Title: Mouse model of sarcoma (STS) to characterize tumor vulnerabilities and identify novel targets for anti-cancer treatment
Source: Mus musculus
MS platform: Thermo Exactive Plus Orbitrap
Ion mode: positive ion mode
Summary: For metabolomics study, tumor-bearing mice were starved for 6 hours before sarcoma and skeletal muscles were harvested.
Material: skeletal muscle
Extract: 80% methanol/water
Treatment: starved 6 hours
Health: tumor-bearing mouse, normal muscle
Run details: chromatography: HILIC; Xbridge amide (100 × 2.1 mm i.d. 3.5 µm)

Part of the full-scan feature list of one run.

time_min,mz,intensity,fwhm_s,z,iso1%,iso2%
2.43,251.126,4.4e4,17,-,-,-
2.43,304.228,4.3e4,19,-,-,-
2.43,601.367,3.9e4,7,-,-,-
2.43,123.965,3.5e4,6,-,-,-
2.43,271.188,3.4e4,10,-,-,-
2.43,173.079,3.4e4,6,-,-,-
2.43,315.178,3.3e4,4,-,-,-
2.43,250.215,3.2e4,17,-,-,-
2.43,213.110,3.0e4,5,-,-,-
2.43,243.121,2.9e4,6,-,-,-
2.43,343.210,2.8e4,15,-,-,-
2.43,336.231,2.7e4,7,-,-,-
2.43,217.106,2.7e4,22,-,-,-
2.43,224.038,2.3e4,10,-,-,-
2.43,373.198,2.2e4,8,-,-,-
2.43,289.041,2.1e4,10,-,-,-
2.43,391.305,1.9e4,6,-,-,-
2.45,144.982,4.8e5,11,-,-,-
2.45,146.981,2.5e5,18,-,-,-
2.45,80.948,2.2e5,12,-,-,-
2.45,71.084,1.6e5,5,-,-,-
2.45,397.379,1.1e5,10,1,30,-
2.45,102.063,8.0e4,5,-,-,-
2.45,209.105,7.9e4,20,-,-,-
2.45,442.060,6.6e4,18,-,-,-
2.45,103.087,5.6e4,14,-,-,-
2.45,385.347,5.4e4,8,-,-,-
2.45,105.954,5.3e4,17,-,-,-
2.45,634.541,3.9e4,22,-,-,-
2.45,712.068,3.6e4,18,-,-,-
2.45,533.352,3.5e4,7,-,-,-
2.45,201.089,3.4e4,14,-,-,-
2.45,497.374,3.3e4,7,-,-,-
2.45,182.048,3.2e4,19,-,-,-
2.45,443.220,2.8e4,13,-,-,-
2.45,335.125,2.8e4,13,-,-,-
2.45,169.134,2.4e4,20,-,-,-
2.45,295.227,2.1e4,10,-,-,-
2.45,441.370,2.0e4,6,-,-,-
2.47,401.342,1.8e5,11,1,31,-
